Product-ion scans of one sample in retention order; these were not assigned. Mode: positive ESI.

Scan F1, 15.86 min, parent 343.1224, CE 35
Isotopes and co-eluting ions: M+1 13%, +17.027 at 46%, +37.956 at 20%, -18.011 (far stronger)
ions:
  - [126.9277, 2]
  - [163.0038, 3]
  - [181.0076, 3]
  - [198.9706, 5]
  - [253.1522, 4]
  - [259.1172, 6]
  - [270.9722, 9]
  - [283.0331, 3]
  - [289.0067, 14]
  - [297.1407, 6]
  - [307.1177, 11]
  - [315.1489, 4]
  - [324.9485, 100]
  - [325.8615, 14]

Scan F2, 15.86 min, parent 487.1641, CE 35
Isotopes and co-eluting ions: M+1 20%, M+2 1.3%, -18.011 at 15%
ions:
  - [146.0178, 5]
  - [163.9806, 9]
  - [232.8387, 5]
  - [235.2088, 5]
  - [270.9324, 9]
  - [271.8105, 7]
  - [289.0349, 15]
  - [289.9836, 15]
  - [308.3354, 6]
  - [325.0016, 57]
  - [326.0399, 100]
  - [362.0736, 5]
  - [371.0159, 5]
  - [372.1824, 5]
  - [451.5532, 10]
  - [452.1809, 21]
  - [469.5616, 9]
  - [470.5038, 10]

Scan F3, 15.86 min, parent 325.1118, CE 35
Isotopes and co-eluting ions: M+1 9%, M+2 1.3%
ions:
  - [126.9629, 7]
  - [144.8934, 3]
  - [162.8484, 12]
  - [164.8680, 7]
  - [213.0464, 5]
  - [237.0338, 5]
  - [243.2031, 4]
  - [250.9098, 5]
  - [252.9643, 3]
  - [254.9698, 6]
  - [260.9955, 12]
  - [271.2510, 9]
  - [273.2040, 16]
  - [278.9595, 4]
  - [289.2050, 5]
  - [290.9799, 100]
  - [299.0632, 6]
  - [309.1064, 41]

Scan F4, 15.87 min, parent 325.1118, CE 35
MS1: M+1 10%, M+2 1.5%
ions:
  - [126.9415, 2]
  - [127.9676, 5]
  - [162.8537, 6]
  - [163.9430, 6]
  - [254.0914, 5]
  - [268.2198, 6]
  - [269.2680, 22]
  - [270.2906, 2]
  - [271.9840, 20]
  - [279.8037, 2]
  - [289.8141, 100]
  - [298.1867, 2]
  - [308.0272, 17]

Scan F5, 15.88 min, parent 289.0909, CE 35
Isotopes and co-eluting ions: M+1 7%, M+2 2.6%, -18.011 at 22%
ions:
  - [116.9375, 5]
  - [126.9562, 29]
  - [144.9755, 10]
  - [186.9301, 4]
  - [199.1540, 7]
  - [207.0507, 4]
  - [211.0999, 12]
  - [223.0654, 10]
  - [225.1703, 6]
  - [229.1066, 7]
  - [235.0243, 6]
  - [241.0692, 7]
  - [243.0040, 13]
  - [252.9965, 37]
  - [259.0626, 5]
  - [261.0247, 7]
  - [271.0238, 100]
  - [280.3000, 5]

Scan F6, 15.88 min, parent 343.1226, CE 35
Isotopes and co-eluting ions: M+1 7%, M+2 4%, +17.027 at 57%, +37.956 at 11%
ions:
  - [181.1929, 8]
  - [185.1298, 6]
  - [193.0561, 5]
  - [199.1281, 21]
  - [211.2558, 5]
  - [253.0325, 6]
  - [259.0838, 6]
  - [271.0719, 4]
  - [279.1356, 7]
  - [283.1797, 13]
  - [288.9730, 27]
  - [289.9480, 7]
  - [297.2495, 7]
  - [306.9180, 22]
  - [313.0608, 7]
  - [315.2382, 8]
  - [325.1871, 100]
  - [325.9683, 26]

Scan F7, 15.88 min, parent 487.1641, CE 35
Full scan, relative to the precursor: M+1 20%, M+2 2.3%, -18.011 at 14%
ions:
  - [205.1149, 12]
  - [259.1618, 8]
  - [271.8175, 18]
  - [290.0270, 40]
  - [306.7737, 9]
  - [308.2566, 10]
  - [325.2287, 68]
  - [325.9687, 100]
  - [344.4066, 11]
  - [362.2458, 20]
  - [378.7138, 17]
  - [416.4500, 12]
  - [433.9747, 14]
  - [444.0309, 9]
  - [445.9267, 14]
  - [451.8116, 31]
  - [469.7996, 18]
  - [470.6840, 28]

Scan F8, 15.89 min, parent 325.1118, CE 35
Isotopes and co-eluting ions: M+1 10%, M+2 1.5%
ions:
  - [162.9091, 10]
  - [164.0446, 5]
  - [165.0470, 13]
  - [216.8725, 4]
  - [225.0522, 4]
  - [230.9391, 9]
  - [236.9946, 10]
  - [243.1101, 5]
  - [249.0018, 4]
  - [250.9286, 7]
  - [255.0974, 12]
  - [261.1201, 14]
  - [272.9878, 19]
  - [279.1971, 5]
  - [281.1170, 5]
  - [288.9859, 18]
  - [290.9244, 100]
  - [309.2484, 40]

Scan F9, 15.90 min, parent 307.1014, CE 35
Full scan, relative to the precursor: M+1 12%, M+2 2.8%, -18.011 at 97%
ions:
  - [116.9395, 6]
  - [126.9360, 10]
  - [145.0002, 10]
  - [162.8647, 11]
  - [199.0628, 15]
  - [205.0657, 5]
  - [211.1010, 5]
  - [219.1049, 7]
  - [224.9936, 6]
  - [229.0133, 11]
  - [240.9971, 10]
  - [243.1143, 16]
  - [253.1261, 8]
  - [259.1241, 5]
  - [261.0382, 12]
  - [270.9717, 34]
  - [279.0046, 8]
  - [288.9579, 100]

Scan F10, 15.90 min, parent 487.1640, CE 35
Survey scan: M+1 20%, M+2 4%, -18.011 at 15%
ions:
  - [145.8266, 5]
  - [242.2336, 4]
  - [271.0783, 4]
  - [272.0116, 11]
  - [288.9152, 19]
  - [289.8936, 6]
  - [306.8634, 7]
  - [308.0569, 6]
  - [325.0691, 46]
  - [325.9506, 100]
  - [344.3246, 4]
  - [362.2051, 4]
  - [451.0184, 6]
  - [452.0041, 10]
  - [459.4540, 4]
  - [470.2365, 9]
  - [478.6585, 5]
  - [479.3865, 4]

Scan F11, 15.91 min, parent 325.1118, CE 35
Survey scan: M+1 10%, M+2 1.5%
ions:
  - [127.0200, 8]
  - [128.9924, 13]
  - [163.0362, 7]
  - [193.2332, 6]
  - [201.1426, 6]
  - [207.0032, 5]
  - [211.1315, 7]
  - [214.8031, 7]
  - [219.0689, 9]
  - [228.0544, 7]
  - [249.0338, 8]
  - [254.9437, 14]
  - [261.1223, 14]
  - [267.0322, 12]
  - [272.9648, 10]
  - [289.0798, 26]
  - [291.0081, 77]
  - [309.1595, 100]

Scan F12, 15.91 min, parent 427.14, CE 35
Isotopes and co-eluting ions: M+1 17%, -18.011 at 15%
ions:
  - [181.0605, 4]
  - [198.8540, 12]
  - [210.8788, 5]
  - [229.0629, 13]
  - [246.8765, 18]
  - [264.9351, 100]
  - [289.0054, 9]
  - [307.0975, 7]
  - [319.1217, 6]
  - [325.0682, 38]
  - [330.7774, 9]
  - [337.0128, 8]
  - [360.8932, 5]
  - [366.9593, 11]
  - [373.0623, 12]
  - [384.7664, 3]
  - [390.9686, 17]
  - [409.0926, 33]

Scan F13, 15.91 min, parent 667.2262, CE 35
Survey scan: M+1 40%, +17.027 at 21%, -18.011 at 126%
ions:
  - [325.9040, 15]
  - [366.8862, 40]
  - [432.9323, 38]
  - [463.3085, 22]
  - [486.7225, 64]
  - [487.5058, 42]
  - [505.5829, 91]
  - [603.4022, 28]
  - [613.3273, 15]
  - [614.5452, 28]
  - [648.4255, 100]
  - [649.4340, 18]
  - [650.6084, 13]

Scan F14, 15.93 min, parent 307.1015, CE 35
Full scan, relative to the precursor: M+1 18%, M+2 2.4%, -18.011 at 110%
ions:
  - [126.9791, 7]
  - [144.9491, 12]
  - [163.0010, 13]
  - [180.9674, 3]
  - [199.0475, 9]
  - [205.1029, 3]
  - [210.9718, 3]
  - [223.0449, 4]
  - [225.0999, 6]
  - [229.0713, 10]
  - [241.0173, 9]
  - [242.9221, 9]
  - [247.0341, 3]
  - [252.9510, 7]
  - [261.0297, 10]
  - [270.9922, 35]
  - [279.2091, 5]
  - [288.9529, 100]

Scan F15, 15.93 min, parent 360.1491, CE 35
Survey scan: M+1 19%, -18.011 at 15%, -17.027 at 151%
ions:
  - [162.8215, 4]
  - [179.8933, 6]
  - [198.1367, 3]
  - [258.9764, 3]
  - [289.0213, 6]
  - [306.8567, 3]
  - [324.8745, 100]
  - [332.2717, 3]
  - [342.1390, 25]
  - [343.1464, 2]

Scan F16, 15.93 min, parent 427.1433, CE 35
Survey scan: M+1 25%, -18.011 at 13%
ions:
  - [181.0951, 3]
  - [198.9232, 18]
  - [211.0063, 4]
  - [228.9386, 21]
  - [246.9601, 12]
  - [264.9254, 100]
  - [271.0536, 6]
  - [288.9713, 11]
  - [307.0001, 6]
  - [319.0355, 8]
  - [324.3810, 3]
  - [325.1219, 59]
  - [337.0819, 6]
  - [354.7965, 4]
  - [367.0858, 9]
  - [373.0830, 6]
  - [391.0382, 22]
  - [409.0833, 52]

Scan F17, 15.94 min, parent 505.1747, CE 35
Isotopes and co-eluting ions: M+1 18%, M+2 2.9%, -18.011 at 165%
ions:
  - [181.9408, 6]
  - [198.1088, 2]
  - [250.1971, 4]
  - [288.8956, 2]
  - [326.2495, 9]
  - [327.0286, 5]
  - [344.2454, 6]
  - [352.6917, 4]
  - [422.3616, 9]
  - [444.0573, 4]
  - [452.6544, 2]
  - [470.2390, 6]
  - [486.2285, 3]
  - [488.2736, 100]
  - [489.1731, 6]

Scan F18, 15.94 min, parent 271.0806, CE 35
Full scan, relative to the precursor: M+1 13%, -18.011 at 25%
ions:
  - [96.9399, 8]
  - [108.8796, 14]
  - [127.0462, 20]
  - [144.9615, 8]
  - [165.1502, 9]
  - [172.9682, 11]
  - [177.0259, 10]
  - [181.0271, 13]
  - [193.1302, 22]
  - [204.9304, 15]
  - [207.1614, 18]
  - [211.1498, 18]
  - [223.1345, 13]
  - [225.0578, 23]
  - [235.0994, 16]
  - [241.1395, 14]
  - [243.1425, 16]
  - [253.0878, 100]

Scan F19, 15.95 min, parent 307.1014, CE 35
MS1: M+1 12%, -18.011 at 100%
ions:
  - [116.9421, 4]
  - [126.9705, 5]
  - [144.9267, 14]
  - [162.9683, 17]
  - [199.0249, 14]
  - [203.9926, 5]
  - [207.1345, 5]
  - [211.0508, 5]
  - [224.8427, 10]
  - [228.7893, 11]
  - [241.0258, 10]
  - [243.0185, 12]
  - [253.2588, 8]
  - [258.8970, 6]
  - [260.9591, 20]
  - [271.0909, 39]
  - [278.9896, 8]
  - [289.1246, 100]

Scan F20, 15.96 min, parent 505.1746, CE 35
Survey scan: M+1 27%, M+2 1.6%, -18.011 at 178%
ions:
  - [181.9482, 11]
  - [260.0149, 3]
  - [263.2603, 2]
  - [277.2749, 4]
  - [326.2804, 19]
  - [327.0096, 5]
  - [332.2625, 3]
  - [352.0566, 3]
  - [410.1615, 7]
  - [415.2532, 10]
  - [416.0884, 5]
  - [421.8523, 7]
  - [452.3400, 2]
  - [460.2667, 6]
  - [463.2292, 6]
  - [470.3355, 14]
  - [488.1815, 100]

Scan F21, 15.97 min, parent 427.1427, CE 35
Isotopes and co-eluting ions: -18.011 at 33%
ions:
  - [198.7878, 30]
  - [211.0987, 6]
  - [228.8713, 40]
  - [245.7989, 3]
  - [246.9297, 32]
  - [264.9004, 100]
  - [271.0728, 6]
  - [288.9357, 15]
  - [306.7209, 5]
  - [319.0047, 4]
  - [324.9194, 53]
  - [336.8705, 7]
  - [366.8968, 11]
  - [373.0689, 11]
  - [383.0896, 5]
  - [391.0975, 10]
  - [408.9362, 51]
  - [417.1411, 4]

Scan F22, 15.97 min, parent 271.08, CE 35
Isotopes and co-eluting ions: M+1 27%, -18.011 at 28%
ions:
  - [109.1021, 13]
  - [127.0027, 18]
  - [163.0231, 14]
  - [165.0447, 9]
  - [177.0540, 7]
  - [180.9530, 15]
  - [183.1172, 8]
  - [189.1214, 7]
  - [192.9965, 18]
  - [204.9248, 14]
  - [206.9621, 12]
  - [210.9924, 24]
  - [223.1558, 11]
  - [225.0610, 18]
  - [235.1356, 37]
  - [241.1839, 9]
  - [242.9355, 19]
  - [253.0497, 100]

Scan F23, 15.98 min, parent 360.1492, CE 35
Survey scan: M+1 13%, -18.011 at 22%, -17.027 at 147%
ions:
  - [162.9104, 4]
  - [179.9218, 5]
  - [198.0814, 3]
  - [258.8629, 3]
  - [289.0095, 8]
  - [324.1776, 8]
  - [324.9148, 100]
  - [332.3125, 4]
  - [342.0349, 28]
  - [342.9661, 4]

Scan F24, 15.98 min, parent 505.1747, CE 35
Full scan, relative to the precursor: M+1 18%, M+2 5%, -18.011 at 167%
ions:
  - [324.9941, 11]
  - [326.0576, 28]
  - [340.2758, 29]
  - [398.1797, 10]
  - [415.2301, 14]
  - [452.2184, 22]
  - [470.0546, 20]
  - [470.6635, 17]
  - [488.1664, 100]
  - [488.9748, 12]

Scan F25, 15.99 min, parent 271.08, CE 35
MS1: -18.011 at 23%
ions:
  - [108.9672, 9]
  - [126.9931, 20]
  - [145.0500, 9]
  - [146.8496, 6]
  - [162.8997, 7]
  - [173.0661, 7]
  - [181.0289, 13]
  - [193.0926, 15]
  - [205.0444, 7]
  - [207.0770, 9]
  - [211.0177, 18]
  - [217.1694, 10]
  - [223.1043, 10]
  - [225.0335, 22]
  - [235.0195, 29]
  - [241.0900, 10]
  - [242.9531, 9]
  - [253.0504, 100]

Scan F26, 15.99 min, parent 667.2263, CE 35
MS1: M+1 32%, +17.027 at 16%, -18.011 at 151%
ions:
  - [271.0811, 18]
  - [325.2001, 48]
  - [552.5081, 80]
  - [648.8757, 98]
  - [650.4277, 16]
  - [658.4551, 100]

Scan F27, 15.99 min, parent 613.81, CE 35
ions:
  - [167.8396, 7]
  - [203.9961, 9]
  - [293.1670, 11]
  - [355.2123, 12]
  - [361.1594, 29]
  - [362.3076, 11]
  - [402.9721, 13]
  - [442.5441, 100]
  - [444.0692, 24]
  - [451.0999, 11]
  - [484.2147, 8]
  - [515.3632, 13]
  - [523.3354, 9]
  - [553.1398, 13]
  - [570.5270, 10]
  - [586.6907, 24]
  - [595.1974, 34]
  - [596.2807, 24]

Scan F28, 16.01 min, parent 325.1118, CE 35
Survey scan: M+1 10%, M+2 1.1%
ions:
  - [127.0090, 5]
  - [134.9700, 4]
  - [162.8958, 18]
  - [216.8387, 4]
  - [222.9575, 2]
  - [229.1424, 2]
  - [241.0237, 3]
  - [246.9496, 3]
  - [252.9440, 9]
  - [258.2584, 4]
  - [258.9247, 19]
  - [270.9585, 26]
  - [288.3010, 18]
  - [288.9136, 100]
  - [307.0240, 16]

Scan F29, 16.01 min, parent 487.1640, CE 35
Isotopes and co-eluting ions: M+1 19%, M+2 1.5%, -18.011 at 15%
ions:
  - [162.8865, 4]
  - [258.8474, 4]
  - [271.0109, 8]
  - [288.8694, 26]
  - [306.0344, 2]
  - [307.0743, 3]
  - [325.0240, 100]
  - [450.6908, 4]
  - [451.3957, 6]
  - [468.8736, 6]

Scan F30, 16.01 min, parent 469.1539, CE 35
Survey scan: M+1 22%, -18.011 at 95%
ions:
  - [192.9047, 6]
  - [261.2501, 7]
  - [271.0752, 16]
  - [273.9590, 8]
  - [276.9876, 5]
  - [289.0695, 45]
  - [306.9291, 53]
  - [325.0613, 30]
  - [346.3568, 9]
  - [396.9500, 14]
  - [409.2463, 6]
  - [415.2092, 7]
  - [427.3095, 5]
  - [433.0479, 31]
  - [436.4759, 7]
  - [442.3847, 6]
  - [451.0259, 100]
  - [460.3082, 24]

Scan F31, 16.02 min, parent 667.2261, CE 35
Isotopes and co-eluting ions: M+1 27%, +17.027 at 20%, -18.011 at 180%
ions:
  - [649.4497, 100]

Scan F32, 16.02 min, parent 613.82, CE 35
ions:
  - [355.0799, 61]
  - [361.1004, 62]
  - [401.9181, 58]
  - [433.1623, 41]
  - [443.2314, 100]
  - [452.1591, 21]
  - [456.2451, 23]
  - [461.3707, 28]
  - [475.2325, 26]
  - [484.2825, 51]
  - [515.1949, 27]
  - [530.5953, 46]
  - [535.2338, 22]
  - [549.7723, 18]
  - [550.6379, 39]
  - [569.1793, 23]
  - [595.5283, 91]
  - [596.3724, 58]

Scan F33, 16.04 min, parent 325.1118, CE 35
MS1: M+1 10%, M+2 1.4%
ions:
  - [127.0439, 5]
  - [135.0078, 3]
  - [144.9402, 9]
  - [162.9194, 17]
  - [216.8081, 4]
  - [222.9575, 3]
  - [229.0838, 3]
  - [241.0848, 4]
  - [247.1019, 4]
  - [252.9436, 8]
  - [258.1711, 4]
  - [258.8627, 18]
  - [271.0917, 25]
  - [288.2939, 18]
  - [288.9065, 100]
  - [307.0585, 17]

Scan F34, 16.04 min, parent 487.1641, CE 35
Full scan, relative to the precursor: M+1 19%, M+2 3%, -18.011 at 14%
ions:
  - [163.0093, 5]
  - [241.0273, 3]
  - [253.1781, 2]
  - [271.1203, 5]
  - [288.9578, 18]
  - [306.8360, 5]
  - [324.9211, 100]
  - [451.0593, 11]
  - [468.9676, 7]

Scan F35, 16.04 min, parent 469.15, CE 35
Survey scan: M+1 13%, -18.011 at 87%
ions:
  - [247.0465, 6]
  - [270.9635, 15]
  - [288.9742, 23]
  - [307.0734, 65]
  - [325.0049, 32]
  - [370.1220, 5]
  - [372.9881, 8]
  - [379.2594, 6]
  - [402.7583, 7]
  - [409.2035, 6]
  - [415.2863, 10]
  - [427.1914, 8]
  - [433.0660, 13]
  - [435.8219, 8]
  - [441.1923, 8]
  - [451.1833, 100]
  - [452.0204, 7]
  - [460.1976, 49]

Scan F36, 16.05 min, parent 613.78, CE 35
ions:
  - [357.2382, 27]
  - [358.3297, 18]
  - [364.9804, 18]
  - [386.9741, 19]
  - [416.4895, 16]
  - [442.2962, 31]
  - [443.4299, 19]
  - [451.3309, 23]
  - [484.0019, 50]
  - [515.2763, 23]
  - [523.2692, 17]
  - [532.1812, 100]
  - [559.1092, 22]
  - [566.9262, 24]
  - [569.5194, 16]
  - [577.2768, 34]
  - [595.1006, 36]
  - [596.0953, 50]

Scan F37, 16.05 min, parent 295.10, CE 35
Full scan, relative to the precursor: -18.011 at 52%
ions:
  - [133.1057, 3]
  - [137.1145, 5]
  - [162.9144, 4]
  - [170.9074, 5]
  - [175.1251, 5]
  - [188.9032, 4]
  - [205.1189, 12]
  - [216.8421, 36]
  - [221.0706, 5]
  - [225.0887, 17]
  - [233.1654, 5]
  - [235.0178, 45]
  - [249.2303, 6]
  - [259.1484, 55]
  - [265.0635, 10]
  - [267.0368, 15]
  - [277.1003, 100]
  - [285.8307, 3]

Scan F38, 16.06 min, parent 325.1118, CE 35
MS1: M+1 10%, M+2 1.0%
ions:
  - [126.9231, 6]
  - [134.9625, 2]
  - [144.8933, 10]
  - [162.9017, 14]
  - [216.9762, 5]
  - [223.0915, 2]
  - [229.0758, 3]
  - [240.9889, 4]
  - [247.0377, 3]
  - [252.8884, 9]
  - [258.0381, 3]
  - [258.7949, 16]
  - [271.0168, 27]
  - [288.2955, 14]
  - [289.0102, 100]
  - [306.9184, 19]

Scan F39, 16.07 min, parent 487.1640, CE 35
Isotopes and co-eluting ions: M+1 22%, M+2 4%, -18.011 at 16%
ions:
  - [192.9447, 2]
  - [252.8377, 2]
  - [258.9340, 5]
  - [271.2360, 5]
  - [288.7640, 20]
  - [306.8062, 7]
  - [324.3335, 6]
  - [325.0638, 100]
  - [343.2231, 2]
  - [433.3269, 2]
  - [441.1340, 2]
  - [451.0187, 12]
  - [468.8822, 11]

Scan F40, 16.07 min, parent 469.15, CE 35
ions:
  - [241.2371, 5]
  - [271.1803, 5]
  - [282.3488, 6]
  - [288.9827, 40]
  - [306.9965, 37]
  - [319.2487, 5]
  - [324.9507, 43]
  - [379.2731, 8]
  - [385.2288, 4]
  - [397.0858, 4]
  - [406.2816, 3]
  - [409.3548, 5]
  - [414.9796, 8]
  - [432.4882, 18]
  - [433.2054, 17]
  - [442.1003, 4]
  - [451.0796, 100]
  - [460.3088, 16]

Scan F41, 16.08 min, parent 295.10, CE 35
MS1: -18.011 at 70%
ions:
  - [132.9263, 12]
  - [181.2035, 10]
  - [195.1076, 6]
  - [204.9541, 11]
  - [216.9005, 67]
  - [234.2739, 14]
  - [234.9476, 98]
  - [236.9473, 10]
  - [241.0816, 7]
  - [249.0726, 10]
  - [250.0586, 7]
  - [259.2739, 35]
  - [261.9624, 8]
  - [264.9321, 11]
  - [267.3000, 31]
  - [277.0395, 100]
  - [278.2802, 8]
  - [285.8611, 18]

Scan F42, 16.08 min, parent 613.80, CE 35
ions:
  - [289.2325, 16]
  - [307.1221, 23]
  - [325.1569, 37]
  - [355.4134, 17]
  - [442.1808, 27]
  - [443.3859, 100]
  - [451.0549, 40]
  - [452.3207, 19]
  - [487.8711, 39]
  - [529.5504, 17]
  - [530.4761, 15]
  - [532.1015, 14]
  - [533.3265, 15]
  - [553.3080, 15]
  - [559.1015, 48]
  - [560.3204, 19]
  - [595.2797, 65]
  - [596.1901, 55]

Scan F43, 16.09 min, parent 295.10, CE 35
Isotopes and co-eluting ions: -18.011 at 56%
ions:
  - [133.0400, 10]
  - [137.0634, 7]
  - [149.9024, 8]
  - [177.1880, 3]
  - [216.9891, 18]
  - [229.1193, 3]
  - [233.1664, 5]
  - [234.8983, 69]
  - [239.1112, 9]
  - [241.1893, 6]
  - [248.3105, 7]
  - [248.9382, 4]
  - [251.3139, 11]
  - [253.1533, 10]
  - [259.1798, 10]
  - [267.2288, 11]
  - [276.1891, 3]
  - [277.1390, 100]

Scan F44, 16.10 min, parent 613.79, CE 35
ions:
  - [253.1698, 20]
  - [362.1357, 49]
  - [443.2661, 100]
  - [459.8962, 73]
  - [540.4052, 52]
  - [596.4474, 12]

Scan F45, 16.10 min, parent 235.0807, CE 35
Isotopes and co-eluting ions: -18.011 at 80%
ions:
  - [109.0806, 14]
  - [150.8820, 15]
  - [156.8198, 8]
  - [160.9857, 14]
  - [162.8815, 8]
  - [165.1168, 23]
  - [175.1038, 12]
  - [177.1056, 7]
  - [179.0348, 23]
  - [186.8977, 7]
  - [189.1054, 32]
  - [191.1940, 15]
  - [193.0204, 30]
  - [198.9308, 5]
  - [205.0933, 16]
  - [206.2259, 9]
  - [207.1774, 54]
  - [217.0957, 100]

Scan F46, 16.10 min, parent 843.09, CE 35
ions:
  - [842.5767, 100]

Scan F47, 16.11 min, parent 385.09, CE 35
ions:
  - [205.1283, 2]
  - [223.0176, 3]
  - [259.1370, 11]
  - [265.2068, 4]
  - [277.0486, 33]
  - [295.0021, 73]
  - [301.0786, 5]
  - [306.9638, 11]
  - [318.8534, 3]
  - [325.0031, 57]
  - [326.0240, 4]
  - [331.0866, 5]
  - [336.8831, 6]
  - [349.0031, 48]
  - [366.9818, 100]

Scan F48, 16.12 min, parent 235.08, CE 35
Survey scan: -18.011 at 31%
ions:
  - [109.0076, 8]
  - [123.1021, 9]
  - [140.9341, 8]
  - [144.8687, 13]
  - [148.9807, 7]
  - [150.9844, 11]
  - [161.0107, 24]
  - [163.2085, 9]
  - [164.8934, 24]
  - [174.9595, 13]
  - [179.1213, 34]
  - [187.0162, 11]
  - [189.1151, 31]
  - [191.9474, 6]
  - [193.1402, 30]
  - [205.1521, 15]
  - [207.0674, 45]
  - [216.9739, 100]

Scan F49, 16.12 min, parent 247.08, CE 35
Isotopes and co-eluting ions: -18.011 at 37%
ions:
  - [127.0337, 2]
  - [138.8381, 3]
  - [151.0730, 4]
  - [157.0091, 3]
  - [160.9316, 2]
  - [165.0626, 2]
  - [169.0338, 53]
  - [180.9030, 9]
  - [183.0254, 2]
  - [189.0235, 2]
  - [193.0788, 5]
  - [201.0156, 6]
  - [204.8792, 2]
  - [211.0368, 15]
  - [219.0466, 7]
  - [228.9964, 100]

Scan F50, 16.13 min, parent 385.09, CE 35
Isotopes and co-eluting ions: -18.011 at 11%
ions:
  - [223.0424, 7]
  - [259.0450, 7]
  - [264.9239, 4]
  - [277.0891, 35]
  - [289.0494, 3]
  - [294.9028, 75]
  - [301.0674, 2]
  - [307.0853, 7]
  - [324.3777, 2]
  - [325.0069, 40]
  - [331.0766, 5]
  - [337.0749, 5]
  - [348.9630, 38]
  - [367.0878, 100]
  - [375.9115, 4]

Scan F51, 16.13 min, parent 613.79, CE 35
ions:
  - [229.0229, 18]
  - [433.3154, 16]
  - [434.0916, 100]
  - [443.0536, 41]
  - [451.0271, 77]
  - [451.9727, 21]
  - [457.0788, 12]
  - [522.9608, 24]
  - [537.1042, 20]
  - [568.8775, 52]
  - [595.5168, 19]
  - [596.2874, 25]

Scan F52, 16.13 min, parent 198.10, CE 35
ions:
  - [162.8190, 25]
  - [179.9313, 100]
  - [180.8458, 9]

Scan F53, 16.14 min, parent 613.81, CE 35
ions:
  - [208.7717, 24]
  - [257.0742, 17]
  - [281.1483, 40]
  - [289.2131, 37]
  - [362.0398, 37]
  - [397.1609, 18]
  - [433.5264, 20]
  - [442.2831, 42]
  - [443.2451, 100]
  - [451.3152, 30]
  - [469.4604, 22]
  - [486.7896, 23]
  - [499.0803, 20]
  - [525.1282, 33]
  - [567.8983, 31]
  - [577.5471, 22]
  - [595.2987, 54]
  - [596.3904, 41]

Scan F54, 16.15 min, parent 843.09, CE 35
ions:
  - [589.0938, 100]
  - [727.2131, 10]
  - [755.0850, 30]
  - [758.7233, 32]
  - [806.3533, 16]
  - [824.5378, 76]
  - [825.3353, 47]

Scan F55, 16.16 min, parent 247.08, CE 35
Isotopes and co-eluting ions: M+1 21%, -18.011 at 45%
ions:
  - [123.0995, 2]
  - [127.0200, 3]
  - [132.8729, 3]
  - [138.9047, 8]
  - [144.8270, 6]
  - [150.9579, 3]
  - [156.9140, 6]
  - [161.0157, 3]
  - [164.9971, 3]
  - [169.0559, 50]
  - [180.8638, 11]
  - [183.0311, 5]
  - [187.0581, 4]
  - [193.0742, 8]
  - [200.8866, 6]
  - [211.0470, 23]
  - [219.0986, 4]
  - [228.9632, 100]

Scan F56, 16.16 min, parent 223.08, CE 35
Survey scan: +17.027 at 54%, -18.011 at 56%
ions:
  - [80.9764, 7]
  - [96.9982, 4]
  - [126.8831, 6]
  - [130.9145, 4]
  - [136.9764, 3]
  - [148.9720, 4]
  - [156.9221, 4]
  - [158.9859, 7]
  - [161.0618, 5]
  - [165.0115, 5]
  - [168.9704, 5]
  - [174.9531, 4]
  - [177.0713, 30]
  - [181.1068, 5]
  - [187.0377, 22]
  - [193.0534, 10]
  - [195.0241, 8]
  - [204.9114, 100]

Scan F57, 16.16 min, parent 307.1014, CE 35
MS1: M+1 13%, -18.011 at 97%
ions:
  - [136.0460, 4]
  - [154.1270, 5]
  - [171.1738, 9]
  - [179.0423, 5]
  - [182.1327, 4]
  - [219.9259, 9]
  - [230.9500, 9]
  - [236.2213, 18]
  - [248.1371, 10]
  - [254.2921, 6]
  - [260.0401, 9]
  - [262.0959, 37]
  - [263.9772, 6]
  - [272.0048, 11]
  - [278.2151, 8]
  - [280.0582, 18]
  - [290.0110, 100]
  - [299.2251, 5]

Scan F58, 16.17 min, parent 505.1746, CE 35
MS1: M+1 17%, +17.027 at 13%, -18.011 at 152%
ions:
  - [165.1798, 13]
  - [225.2858, 8]
  - [277.2982, 4]
  - [288.7645, 2]
  - [324.2619, 19]
  - [325.1274, 66]
  - [338.7595, 6]
  - [343.0208, 6]
  - [385.0295, 7]
  - [388.3661, 4]
  - [408.2467, 6]
  - [449.8621, 2]
  - [452.3193, 3]
  - [459.1104, 4]
  - [459.8053, 8]
  - [468.2107, 20]
  - [473.9641, 17]
  - [486.9801, 100]

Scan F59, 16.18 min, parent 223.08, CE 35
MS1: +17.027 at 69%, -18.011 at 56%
ions:
  - [96.9294, 5]
  - [109.0758, 4]
  - [120.9455, 3]
  - [126.8888, 3]
  - [135.0122, 3]
  - [137.0753, 3]
  - [140.8884, 4]
  - [149.0959, 7]
  - [156.1746, 5]
  - [156.9012, 6]
  - [158.9905, 3]
  - [165.1422, 4]
  - [169.0711, 5]
  - [176.8948, 43]
  - [186.9489, 31]
  - [193.0090, 10]
  - [195.1509, 5]
  - [204.9925, 100]

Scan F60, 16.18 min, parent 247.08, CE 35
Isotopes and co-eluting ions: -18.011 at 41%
ions:
  - [115.0025, 4]
  - [127.0755, 4]
  - [139.0608, 6]
  - [144.8142, 6]
  - [151.0907, 5]
  - [157.0889, 5]
  - [160.9469, 3]
  - [162.9189, 7]
  - [165.0678, 3]
  - [169.0062, 59]
  - [181.0011, 7]
  - [183.0617, 5]
  - [187.0206, 3]
  - [192.9822, 4]
  - [201.1354, 6]
  - [210.9687, 20]
  - [219.1952, 4]
  - [228.9954, 100]

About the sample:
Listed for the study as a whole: food metagenome, blank sample
Mass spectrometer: LTQ-FT (Thermo Fisher Scientific)
Run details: organism: food metagenome; food: Honey
Project: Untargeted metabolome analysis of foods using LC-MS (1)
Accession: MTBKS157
